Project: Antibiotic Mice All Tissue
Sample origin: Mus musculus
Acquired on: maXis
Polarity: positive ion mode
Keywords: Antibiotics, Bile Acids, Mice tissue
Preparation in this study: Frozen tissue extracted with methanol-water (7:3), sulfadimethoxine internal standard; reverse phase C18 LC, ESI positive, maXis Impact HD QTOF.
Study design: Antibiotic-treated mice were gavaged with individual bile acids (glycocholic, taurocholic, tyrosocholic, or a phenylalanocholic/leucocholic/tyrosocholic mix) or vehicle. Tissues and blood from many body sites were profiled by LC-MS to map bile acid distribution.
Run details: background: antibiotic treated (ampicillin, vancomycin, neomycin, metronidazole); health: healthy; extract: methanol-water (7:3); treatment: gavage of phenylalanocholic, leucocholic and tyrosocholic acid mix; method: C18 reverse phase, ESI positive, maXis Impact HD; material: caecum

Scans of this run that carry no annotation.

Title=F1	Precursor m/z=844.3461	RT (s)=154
145.048 [13], 163.061 [30], 168.065 [7], 173.097 [14], 204.086 [100], 205.089 [14], 325.109 [13], 366.143 [15],
367.140 [11], 368.119 [7], 535.259 [7], 704.246 [7], 704.343 [26], 705.350 [13]

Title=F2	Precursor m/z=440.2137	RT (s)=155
110.072 [47], 143.118 [72], 171.113 [30], 199.107 [25], 217.117 [100], 221.102 [23], 227.101 [39], 235.117 [18],
267.108 [37], 355.160 [21], 356.148 [26], 378.136 [16], 396.149 [29], 424.146 [28]

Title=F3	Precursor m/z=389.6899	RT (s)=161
110.073 [94], 116.069 [20], 136.072 [22], 169.132 [31], 199.104 [39], 215.139 [100], 216.145 [21], 227.103 [31],
230.137 [81], 231.098 [19], 267.105 [19], 307.172 [37], 355.179 [35], 378.143 [24]

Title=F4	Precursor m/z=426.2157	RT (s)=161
129.105 [8], 136.075 [27], 147.114 [9], 169.096 [11], 178.087 [21], 212.105 [8], 213.122 [22], 214.106 [9],
223.107 [100], 224.107 [10], 251.103 [7], 319.202 [9], 389.171 [40], 390.173 [10]

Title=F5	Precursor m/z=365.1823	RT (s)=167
110.070 [18], 120.082 [100], 121.079 [11], 136.078 [9], 155.080 [7], 177.101 [15], 178.113 [9], 185.170 [7],
191.113 [7], 203.098 [7], 205.094 [14], 208.104 [8], 210.129 [7], 220.044 [7]

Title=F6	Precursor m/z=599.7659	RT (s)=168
136.075 [100], 137.076 [13], 175.071 [15], 203.066 [21], 213.122 [11], 234.145 [13], 235.139 [17], 263.141 [12],
320.120 [11], 348.116 [45], 349.129 [11], 366.128 [62], 433.234 [12], 465.194 [15]

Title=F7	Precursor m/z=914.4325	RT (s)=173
229.151 [8], 471.194 [10], 582.227 [18], 599.254 [18], 635.208 [7], 651.244 [9], 652.238 [16], 668.279 [9],
669.257 [37], 670.260 [9], 686.284 [43], 687.287 [12], 897.410 [11], 914.434 [100]

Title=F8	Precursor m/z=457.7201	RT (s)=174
129.102 [9], 141.064 [7], 146.060 [7], 157.099 [7], 169.062 [9], 186.083 [8], 187.107 [6], 226.080 [6],
229.154 [100], 230.154 [15], 243.108 [12], 269.088 [8], 357.153 [7], 373.178 [8]

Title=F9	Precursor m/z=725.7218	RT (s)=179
97.030 [3], 100.076 [38], 100.113 [14], 101.082 [6], 118.085 [7], 126.090 [4], 127.073 [4], 144.101 [100],
145.103 [10], 162.116 [3], 187.106 [6], 244.125 [3], 311.175 [4], 723.324 [6]

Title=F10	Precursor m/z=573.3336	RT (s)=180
146.062 [12], 157.096 [11], 175.114 [15], 185.093 [19], 187.142 [9], 199.179 [11], 201.088 [16], 201.119 [10],
215.138 [16], 240.096 [12], 259.139 [28], 260.145 [10], 298.170 [20], 573.333 [100]

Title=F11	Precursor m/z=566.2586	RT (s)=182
102.056 [16], 129.103 [8], 136.077 [17], 173.099 [9], 201.087 [100], 202.083 [10], 213.126 [12], 217.124 [15],
219.094 [43], 219.130 [8], 226.119 [9], 259.108 [9], 389.142 [10], 564.300 [9]

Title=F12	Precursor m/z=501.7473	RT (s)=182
175.119 [12], 181.059 [10], 199.072 [10], 215.145 [7], 217.080 [100], 218.086 [6], 232.138 [10], 244.094 [10],
245.076 [77], 246.082 [9], 258.105 [6], 315.132 [8], 344.149 [7], 416.262 [13]

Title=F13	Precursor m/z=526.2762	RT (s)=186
86.100 [11], 136.078 [16], 147.119 [17], 173.128 [100], 187.109 [51], 188.109 [13], 201.122 [17], 215.130 [14],
216.086 [13], 223.106 [13], 228.135 [18], 300.107 [21], 313.224 [15], 341.218 [11]

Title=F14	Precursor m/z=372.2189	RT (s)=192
86.098 [20], 128.109 [16], 129.103 [73], 130.086 [10], 143.118 [14], 171.116 [9], 173.128 [100], 175.114 [10],
183.155 [11], 186.122 [31], 197.122 [12], 201.123 [13], 229.153 [49], 270.194 [11]

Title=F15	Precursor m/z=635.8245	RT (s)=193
147.112 [37], 186.089 [28], 187.143 [25], 215.138 [100], 216.140 [16], 229.154 [14], 243.108 [19], 260.194 [50],
375.220 [22], 421.173 [19], 454.164 [16], 585.352 [18], 586.367 [17], 635.831 [16]

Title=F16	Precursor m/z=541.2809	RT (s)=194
86.098 [7], 110.075 [6], 136.073 [6], 187.106 [5], 187.143 [100], 188.150 [7], 203.063 [6], 215.139 [32],
257.157 [7], 258.141 [12], 275.167 [9], 278.115 [11], 310.173 [19], 480.171 [6]

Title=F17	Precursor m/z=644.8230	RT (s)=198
169.097 [15], 186.125 [15], 197.092 [20], 214.119 [100], 215.125 [22], 232.139 [21], 285.156 [36], 301.113 [16],
383.159 [16], 400.182 [25], 430.156 [24], 529.224 [43], 602.324 [23], 628.298 [15]

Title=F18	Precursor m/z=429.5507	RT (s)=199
86.098 [7], 120.079 [4], 142.122 [7], 169.135 [4], 173.129 [8], 175.119 [5], 185.165 [13], 187.106 [5],
187.143 [24], 201.122 [17], 215.138 [100], 216.141 [15], 217.138 [7], 229.120 [7]

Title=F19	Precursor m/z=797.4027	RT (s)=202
215.137 [48], 268.165 [13], 286.179 [9], 316.114 [14], 397.213 [16], 415.213 [17], 482.290 [14], 484.205 [16],
528.302 [18], 581.332 [12], 583.274 [100], 584.277 [35], 599.349 [17], 797.398 [18]

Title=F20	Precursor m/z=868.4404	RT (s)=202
215.138 [22], 268.167 [32], 339.194 [7], 387.149 [13], 454.231 [9], 482.300 [21], 555.243 [14], 626.315 [11],
627.318 [6], 636.298 [8], 654.309 [100], 655.315 [44], 656.313 [9], 868.443 [26]

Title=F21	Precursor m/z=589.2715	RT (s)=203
157.135 [73], 158.134 [10], 185.127 [100], 185.165 [16], 213.127 [11], 213.159 [11], 228.133 [9], 229.115 [14],
243.124 [11], 284.202 [9], 287.101 [9], 310.173 [23], 587.131 [11], 589.267 [8]

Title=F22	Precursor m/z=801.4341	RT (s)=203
203.101 [84], 215.133 [32], 243.132 [27], 274.136 [31], 357.211 [37], 397.208 [53], 415.217 [91], 486.252 [58],
510.284 [30], 528.302 [74], 581.327 [29], 599.339 [100], 600.346 [38], 801.439 [26]

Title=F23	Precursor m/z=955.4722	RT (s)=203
215.140 [22], 229.152 [10], 268.162 [23], 314.212 [8], 456.172 [11], 474.182 [24], 475.181 [7], 482.294 [35],
642.276 [17], 723.333 [12], 741.347 [100], 742.347 [46], 743.354 [15], 955.472 [38]

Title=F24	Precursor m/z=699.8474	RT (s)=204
116.071 [6], 129.100 [20], 159.113 [11], 187.104 [8], 213.117 [5], 229.153 [100], 231.113 [5], 272.158 [6],
357.248 [7], 431.174 [8], 474.223 [6], 544.265 [8], 696.338 [5], 699.848 [20]

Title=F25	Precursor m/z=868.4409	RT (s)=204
208.060 [10], 215.136 [18], 229.154 [18], 268.168 [23], 387.152 [15], 468.239 [9], 482.290 [13], 483.301 [10],
555.254 [17], 626.310 [12], 654.308 [100], 655.312 [35], 656.322 [13], 868.450 [27]

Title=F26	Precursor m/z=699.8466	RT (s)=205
129.102 [10], 187.109 [4], 190.050 [6], 207.063 [4], 213.122 [6], 215.141 [5], 229.153 [100], 230.161 [13],
231.161 [4], 244.131 [4], 340.190 [5], 357.246 [14], 431.156 [5], 699.847 [31]

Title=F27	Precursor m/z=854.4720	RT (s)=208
228.136 [12], 341.218 [12], 356.191 [17], 527.292 [15], 538.266 [31], 539.261 [16], 555.293 [49], 556.291 [17],
623.356 [12], 651.350 [36], 652.357 [16], 668.373 [100], 669.381 [27], 854.482 [29]

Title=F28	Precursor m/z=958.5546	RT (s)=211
208.067 [3], 213.123 [3], 215.140 [5], 333.204 [3], 358.167 [3], 399.225 [6], 443.210 [3], 447.249 [9],
479.252 [3], 512.311 [3], 560.351 [3], 741.354 [3], 770.399 [3], 958.564 [100]

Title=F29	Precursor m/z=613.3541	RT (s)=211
116.074 [10], 136.074 [11], 143.118 [18], 155.082 [9], 171.111 [52], 177.054 [13], 201.127 [16], 209.089 [17],
215.137 [100], 216.138 [13], 220.094 [10], 229.116 [13], 270.179 [20], 416.216 [9]

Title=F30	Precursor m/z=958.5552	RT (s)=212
162.053 [6], 187.107 [7], 201.118 [6], 204.086 [7], 211.136 [5], 300.085 [7], 328.220 [8], 341.175 [5],
447.247 [16], 458.261 [7], 531.267 [6], 571.224 [6], 617.225 [11], 958.555 [100]

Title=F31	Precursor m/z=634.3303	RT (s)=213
116.072 [28], 155.081 [41], 173.091 [54], 201.085 [55], 215.135 [28], 227.139 [76], 228.140 [42], 229.152 [26],
244.165 [67], 263.139 [100], 374.206 [53], 375.212 [26], 477.276 [25], 489.269 [42]

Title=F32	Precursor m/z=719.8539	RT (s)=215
213.122 [20], 217.117 [19], 244.125 [13], 334.097 [15], 352.098 [17], 361.182 [45], 398.204 [16], 416.220 [18],
499.249 [25], 517.259 [14], 628.339 [100], 629.339 [23], 630.292 [19], 719.852 [36]

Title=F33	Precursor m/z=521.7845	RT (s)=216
86.098 [14], 120.082 [14], 127.086 [31], 129.105 [18], 136.076 [100], 137.077 [14], 155.081 [32], 199.185 [13],
211.144 [14], 213.125 [15], 219.131 [25], 228.132 [14], 261.123 [15], 345.102 [14]

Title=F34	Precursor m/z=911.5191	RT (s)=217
132.102 [9], 160.045 [13], 213.120 [10], 263.138 [7], 311.167 [9], 323.159 [7], 336.098 [8], 565.287 [7],
586.290 [9], 608.339 [9], 609.341 [7], 614.353 [13], 621.312 [12], 911.526 [100]

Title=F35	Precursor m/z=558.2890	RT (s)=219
109.028 [16], 127.089 [17], 155.076 [21], 160.080 [21], 162.054 [81], 190.049 [100], 205.102 [37], 208.059 [85],
215.137 [20], 233.098 [20], 334.089 [22], 352.101 [21], 533.278 [18], 555.314 [17]

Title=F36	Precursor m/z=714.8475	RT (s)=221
185.165 [15], 213.157 [10], 215.131 [4], 229.153 [100], 230.155 [11], 231.114 [4], 244.130 [2], 292.105 [2],
328.189 [4], 415.215 [2], 484.271 [2], 502.292 [3], 711.866 [3], 712.383 [2]

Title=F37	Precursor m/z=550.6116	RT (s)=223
116.072 [17], 120.082 [13], 146.081 [36], 240.096 [8], 258.107 [6], 259.164 [66], 260.167 [13], 263.139 [100],
264.143 [19], 265.145 [5], 287.160 [74], 288.162 [12], 434.228 [21], 435.234 [7]

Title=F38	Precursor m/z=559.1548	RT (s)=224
136.073 [10], 162.055 [100], 163.060 [10], 173.128 [8], 177.051 [10], 183.147 [5], 185.092 [5], 190.048 [36],
191.053 [5], 208.059 [25], 213.084 [7], 215.134 [6], 217.083 [5], 229.120 [6]

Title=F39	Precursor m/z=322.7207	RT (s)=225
84.082 [13], 86.097 [40], 129.099 [20], 130.086 [44], 143.117 [100], 144.120 [9], 147.113 [57], 169.132 [10],
187.101 [8], 187.143 [78], 197.128 [28], 215.136 [15], 242.187 [7], 260.194 [19]

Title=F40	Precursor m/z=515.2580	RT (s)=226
104.054 [14], 120.081 [23], 147.113 [6], 191.116 [6], 206.099 [28], 219.111 [10], 248.159 [12], 251.120 [100],
252.123 [15], 279.115 [24], 282.145 [9], 288.134 [7], 446.259 [40], 447.263 [7]

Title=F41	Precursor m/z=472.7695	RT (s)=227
86.098 [20], 101.070 [21], 120.082 [13], 143.117 [12], 175.118 [16], 178.057 [13], 215.139 [22], 231.113 [14],
242.148 [49], 243.141 [14], 259.174 [15], 370.209 [13], 428.258 [100], 429.263 [24]

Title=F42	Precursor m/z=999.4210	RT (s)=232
147.113 [30], 234.145 [100], 272.122 [41], 274.102 [29], 387.151 [64], 420.223 [83], 545.236 [32], 573.227 [100],
574.233 [27], 630.249 [62], 793.324 [51], 794.322 [17], 817.380 [31], 999.418 [26]

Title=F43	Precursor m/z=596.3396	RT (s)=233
173.127 [16], 187.143 [33], 201.121 [66], 215.140 [22], 227.175 [13], 263.135 [32], 277.158 [14], 296.194 [100],
297.199 [25], 314.207 [85], 315.210 [14], 399.296 [17], 427.290 [38], 459.260 [21]

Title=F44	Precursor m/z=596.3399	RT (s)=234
86.099 [22], 173.127 [24], 187.146 [24], 199.179 [43], 201.123 [96], 215.139 [27], 227.175 [29], 263.138 [23],
277.153 [25], 296.195 [99], 297.196 [24], 314.204 [100], 399.293 [24], 427.293 [40]

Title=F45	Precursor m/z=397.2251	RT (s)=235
86.098 [11], 120.079 [20], 129.102 [38], 173.129 [100], 198.123 [8], 201.123 [10], 209.093 [17], 226.116 [18],
233.158 [11], 244.125 [27], 244.160 [8], 304.170 [12], 373.186 [8], 391.195 [22]

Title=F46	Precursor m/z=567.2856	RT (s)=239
136.076 [100], 137.079 [11], 235.118 [28], 265.117 [74], 266.119 [11], 292.128 [8], 293.112 [39], 294.116 [9],
306.156 [8], 340.197 [15], 350.132 [17], 419.238 [8], 437.250 [56], 438.250 [12]

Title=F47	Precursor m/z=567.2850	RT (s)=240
136.075 [100], 137.079 [9], 207.123 [6], 221.091 [6], 235.117 [27], 265.117 [64], 266.121 [11], 292.128 [7],
293.111 [29], 306.156 [7], 340.197 [10], 350.134 [17], 437.249 [42], 438.251 [13]

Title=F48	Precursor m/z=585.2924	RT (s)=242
86.098 [6], 116.071 [15], 120.079 [18], 122.062 [6], 138.054 [18], 166.050 [100], 167.052 [10], 181.099 [7],
215.136 [6], 251.137 [8], 260.148 [6], 295.165 [29], 541.267 [9], 585.289 [15]

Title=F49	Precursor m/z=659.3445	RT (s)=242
120.080 [8], 169.099 [6], 187.144 [22], 199.182 [7], 215.138 [100], 216.139 [7], 229.154 [8], 233.148 [7],
316.186 [8], 401.166 [6], 411.260 [6], 532.261 [11], 558.325 [7], 657.382 [9]

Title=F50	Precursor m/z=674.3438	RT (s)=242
174.061 [5], 197.124 [7], 207.069 [6], 215.138 [100], 216.143 [18], 229.151 [9], 245.130 [6], 263.141 [7],
314.200 [8], 327.199 [7], 441.211 [7], 480.279 [6], 560.278 [6], 674.344 [8]

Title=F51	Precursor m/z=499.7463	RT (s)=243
86.098 [11], 120.082 [15], 136.072 [30], 147.113 [12], 151.074 [16], 173.131 [11], 175.118 [12], 201.123 [100],
203.126 [17], 213.159 [11], 217.082 [24], 218.148 [14], 233.168 [15], 380.139 [11]

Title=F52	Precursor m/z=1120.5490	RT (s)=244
138.057 [10], 380.140 [11], 398.167 [10], 493.225 [12], 610.319 [9], 628.329 [97], 629.330 [32], 630.332 [12],
651.358 [9], 741.416 [14], 742.427 [11], 891.398 [9], 989.471 [13], 1120.549 [100]

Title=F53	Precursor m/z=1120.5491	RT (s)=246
207.062 [19], 208.065 [10], 316.081 [8], 366.120 [8], 380.140 [8], 398.161 [12], 497.223 [9], 628.334 [100],
629.336 [31], 741.415 [14], 890.384 [21], 891.392 [11], 989.454 [16], 1120.547 [86]

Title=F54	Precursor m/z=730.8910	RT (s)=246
120.080 [6], 187.105 [9], 197.133 [6], 201.116 [6], 207.061 [7], 213.121 [6], 217.119 [13], 229.153 [100],
230.161 [10], 303.195 [9], 339.083 [6], 352.110 [7], 446.238 [6], 553.258 [6]

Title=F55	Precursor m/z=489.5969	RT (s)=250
116.072 [28], 120.079 [59], 191.116 [29], 200.138 [14], 217.136 [12], 219.113 [17], 229.155 [65], 233.163 [55],
234.164 [16], 261.159 [100], 262.157 [15], 263.137 [10], 270.143 [10], 374.239 [15]

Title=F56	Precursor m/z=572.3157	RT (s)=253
86.100 [11], 157.132 [13], 177.053 [100], 178.058 [11], 185.130 [13], 213.125 [10], 215.138 [11], 246.082 [10],
263.136 [15], 284.185 [10], 395.188 [9], 516.290 [21], 517.291 [11], 536.242 [17]

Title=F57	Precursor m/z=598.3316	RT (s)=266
136.076 [10], 201.126 [10], 211.144 [9], 213.122 [10], 229.150 [9], 243.108 [11], 311.152 [9], 337.253 [16],
339.163 [10], 396.185 [10], 400.267 [20], 462.267 [100], 463.271 [32], 464.265 [13]

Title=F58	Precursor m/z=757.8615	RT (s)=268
136.074 [9], 141.102 [8], 173.091 [8], 178.056 [8], 187.105 [8], 203.101 [100], 204.098 [13], 207.061 [12],
229.153 [13], 245.083 [8], 245.113 [8], 261.157 [8], 316.190 [13], 656.801 [7]

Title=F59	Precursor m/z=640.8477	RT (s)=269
171.151 [16], 199.145 [17], 199.181 [60], 200.184 [7], 207.113 [9], 213.162 [6], 227.175 [100], 228.180 [16],
312.231 [6], 326.244 [58], 327.249 [14], 425.313 [14], 475.295 [8], 588.375 [7]

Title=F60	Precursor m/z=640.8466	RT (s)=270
171.149 [10], 199.145 [11], 199.180 [49], 227.174 [100], 228.176 [15], 244.162 [9], 312.229 [7], 326.243 [50],
327.245 [16], 362.205 [8], 397.316 [7], 425.308 [15], 489.304 [6], 588.376 [6]

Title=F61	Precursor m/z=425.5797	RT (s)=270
120.081 [74], 129.101 [31], 147.113 [14], 162.092 [17], 177.055 [12], 207.112 [100], 208.115 [15], 215.139 [32],
226.117 [16], 227.175 [14], 243.133 [14], 244.132 [15], 244.166 [50], 404.226 [14]

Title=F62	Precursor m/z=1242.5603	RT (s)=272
204.093 [3], 207.062 [4], 229.154 [100], 230.156 [17], 293.211 [5], 392.223 [18], 393.211 [6], 394.215 [3],
404.242 [3], 462.264 [4], 498.294 [5], 806.494 [3], 1031.571 [7], 1144.741 [4]

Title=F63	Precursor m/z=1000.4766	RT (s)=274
229.153 [100], 230.158 [16], 337.248 [12], 392.218 [16], 462.266 [82], 463.269 [17], 464.271 [8], 480.274 [47],
481.278 [14], 482.278 [11], 498.285 [36], 499.293 [11], 516.294 [14], 517.302 [6]

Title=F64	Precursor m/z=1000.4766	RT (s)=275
207.064 [5], 229.153 [100], 230.158 [16], 337.251 [10], 392.218 [11], 462.264 [56], 463.274 [24], 464.278 [7],
480.278 [38], 481.289 [8], 489.309 [4], 498.286 [34], 499.289 [12], 516.301 [9]

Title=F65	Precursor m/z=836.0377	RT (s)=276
201.085 [8], 203.100 [7], 215.133 [7], 229.154 [100], 230.155 [8], 254.113 [8], 274.104 [7], 369.144 [7],
387.148 [9], 392.208 [9], 462.260 [19], 464.280 [10], 489.311 [9], 630.237 [8]

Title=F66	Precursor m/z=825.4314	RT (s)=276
159.091 [7], 201.084 [6], 203.102 [13], 207.061 [3], 229.153 [100], 230.158 [10], 244.126 [5], 254.115 [8],
272.126 [7], 274.102 [6], 387.148 [12], 392.225 [4], 573.229 [6], 630.258 [4]

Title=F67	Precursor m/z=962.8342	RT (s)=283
215.137 [100], 216.139 [16], 244.146 [6], 244.166 [18], 283.129 [9], 357.249 [10], 385.170 [8], 470.323 [6],
482.302 [5], 495.287 [6], 513.305 [7], 726.414 [18], 839.489 [11], 840.503 [7]

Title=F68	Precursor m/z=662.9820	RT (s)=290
86.099 [16], 119.084 [31], 120.083 [17], 177.049 [11], 178.048 [9], 195.076 [37], 202.117 [17], 213.090 [9],
215.134 [12], 230.112 [100], 233.165 [9], 431.238 [14], 518.270 [11], 572.227 [16]

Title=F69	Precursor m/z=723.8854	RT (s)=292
132.100 [9], 136.079 [12], 207.065 [9], 213.086 [8], 217.119 [100], 218.114 [8], 228.144 [7], 229.151 [15],
269.094 [6], 284.182 [7], 341.219 [9], 342.212 [9], 462.269 [7], 722.377 [15]

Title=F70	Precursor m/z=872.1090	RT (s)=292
136.074 [9], 173.025 [9], 177.053 [19], 203.103 [100], 204.104 [9], 291.133 [41], 299.136 [9], 353.110 [8],
389.136 [7], 417.151 [13], 488.332 [7], 593.208 [10], 857.361 [16], 858.360 [9]

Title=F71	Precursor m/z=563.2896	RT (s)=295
116.070 [28], 120.078 [23], 136.075 [15], 181.132 [27], 209.128 [13], 213.125 [11], 225.157 [100], 226.159 [19],
253.153 [51], 254.155 [12], 263.140 [56], 273.158 [20], 315.083 [19], 561.319 [11]

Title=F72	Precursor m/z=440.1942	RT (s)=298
120.081 [5], 130.084 [7], 143.113 [4], 145.028 [11], 156.100 [6], 177.053 [100], 178.058 [17], 291.132 [7],
307.094 [5], 325.106 [8], 326.107 [12], 351.082 [5], 360.180 [5], 413.198 [4]

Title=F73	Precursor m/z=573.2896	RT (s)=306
86.095 [5], 116.071 [18], 120.081 [8], 154.052 [5], 170.078 [17], 172.098 [5], 198.075 [9], 204.099 [5],
211.142 [5], 239.137 [9], 263.139 [12], 283.163 [100], 284.166 [11], 311.159 [14]

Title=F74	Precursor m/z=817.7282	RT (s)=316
136.076 [7], 173.129 [100], 174.134 [5], 187.070 [5], 201.122 [65], 202.127 [7], 233.144 [6], 316.148 [74],
451.215 [14], 479.200 [17], 480.210 [8], 637.298 [7], 638.307 [8], 665.299 [11]

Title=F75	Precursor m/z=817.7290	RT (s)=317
136.078 [12], 159.093 [10], 173.128 [74], 201.123 [95], 233.146 [10], 279.228 [10], 316.149 [100], 317.150 [21],
451.215 [20], 479.212 [47], 619.292 [10], 637.308 [10], 665.301 [18], 766.339 [10]

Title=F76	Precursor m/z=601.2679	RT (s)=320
145.060 [7], 161.127 [7], 201.122 [10], 205.108 [7], 226.087 [7], 227.102 [7], 243.108 [8], 257.128 [7],
277.212 [8], 285.122 [16], 299.136 [100], 300.134 [20], 303.128 [11], 557.256 [7]

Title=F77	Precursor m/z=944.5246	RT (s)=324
129.052 [16], 141.019 [36], 147.068 [20], 203.177 [15], 204.180 [14], 207.173 [13], 219.179 [15], 221.186 [13],
405.349 [13], 423.360 [96], 424.368 [43], 441.371 [100], 442.374 [30], 599.388 [24]

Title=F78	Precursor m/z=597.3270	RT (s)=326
116.070 [6], 210.089 [52], 211.092 [6], 229.110 [4], 238.085 [100], 239.088 [6], 256.098 [22], 258.102 [4],
323.176 [29], 324.180 [5], 351.169 [15], 352.180 [4], 436.265 [4], 464.243 [4]

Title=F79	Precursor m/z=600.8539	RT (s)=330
159.077 [18], 187.072 [51], 197.081 [29], 198.085 [17], 244.091 [100], 270.185 [19], 278.158 [21], 311.169 [17],
329.181 [27], 330.182 [17], 357.174 [39], 400.223 [18], 428.211 [19], 547.320 [28]

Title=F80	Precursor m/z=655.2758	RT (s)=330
126.055 [11], 165.089 [17], 169.135 [6], 193.059 [8], 199.143 [6], 201.125 [8], 213.172 [7], 244.123 [6],
253.092 [8], 296.136 [6], 311.137 [6], 391.211 [8], 596.256 [8], 655.275 [100]

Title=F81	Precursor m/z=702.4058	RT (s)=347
104.053 [4], 116.069 [5], 175.114 [3], 199.182 [4], 229.153 [8], 287.169 [8], 315.166 [5], 317.146 [4],
333.178 [100], 334.182 [19], 365.190 [4], 474.256 [15], 475.265 [3], 587.345 [7]

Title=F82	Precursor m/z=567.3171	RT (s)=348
86.097 [3], 116.070 [12], 151.075 [12], 151.108 [3], 191.107 [8], 198.090 [63], 199.094 [4], 218.155 [3],
226.086 [100], 227.088 [8], 229.158 [9], 311.173 [4], 339.165 [9], 340.154 [3]

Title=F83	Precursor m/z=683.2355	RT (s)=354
123.046 [7], 135.119 [7], 149.093 [6], 159.113 [8], 242.106 [9], 255.177 [8], 287.131 [9], 299.137 [100],
300.140 [24], 314.212 [7], 397.108 [18], 469.035 [7], 511.273 [6], 622.024 [27]

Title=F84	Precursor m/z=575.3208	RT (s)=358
124.112 [7], 172.113 [12], 173.130 [5], 206.105 [7], 215.143 [5], 229.151 [9], 271.182 [100], 272.181 [12],
273.193 [5], 299.175 [35], 319.182 [21], 361.290 [5], 399.253 [25], 412.259 [6]

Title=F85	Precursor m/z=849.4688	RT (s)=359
119.086 [18], 120.087 [3], 135.080 [11], 229.152 [4], 281.132 [6], 287.177 [5], 315.165 [6], 412.217 [3],
415.209 [33], 416.214 [10], 437.191 [100], 438.192 [18], 480.245 [11], 481.241 [3]

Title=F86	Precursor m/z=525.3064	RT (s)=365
110.068 [5], 137.116 [5], 147.121 [7], 182.130 [4], 184.075 [100], 185.083 [11], 199.165 [5], 234.168 [4],
269.164 [29], 297.154 [8], 308.260 [5], 323.249 [4], 401.128 [5], 422.067 [4]

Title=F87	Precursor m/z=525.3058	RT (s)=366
110.070 [7], 123.086 [6], 129.102 [8], 173.129 [6], 175.123 [6], 184.044 [8], 184.074 [100], 185.076 [25],
186.078 [7], 218.151 [6], 269.163 [40], 270.178 [6], 297.160 [12], 363.166 [6]

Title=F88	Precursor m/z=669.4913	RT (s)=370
125.100 [6], 129.110 [6], 165.091 [10], 179.147 [6], 212.142 [10], 215.143 [6], 285.157 [7], 300.160 [6],
345.202 [10], 381.301 [6], 411.092 [6], 412.261 [6], 667.361 [6], 669.496 [100]

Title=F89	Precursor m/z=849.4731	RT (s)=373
229.151 [29], 287.172 [32], 299.140 [11], 315.166 [43], 316.171 [9], 412.222 [29], 413.227 [10], 480.250 [100],
481.252 [45], 482.246 [11], 569.344 [11], 577.297 [14], 621.318 [17], 734.410 [12]

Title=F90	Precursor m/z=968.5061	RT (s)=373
171.119 [6], 174.141 [6], 228.032 [7], 311.246 [6], 474.250 [6], 519.318 [5], 535.212 [6], 549.267 [8],
549.315 [5], 635.296 [5], 636.679 [7], 867.386 [5], 968.512 [100]

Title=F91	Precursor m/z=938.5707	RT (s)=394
184.073 [16], 282.277 [8], 313.273 [67], 314.247 [5], 314.277 [25], 339.289 [5], 393.225 [9], 436.286 [20],
437.284 [10], 454.198 [6], 454.292 [100], 455.294 [33], 456.300 [8], 518.326 [7]
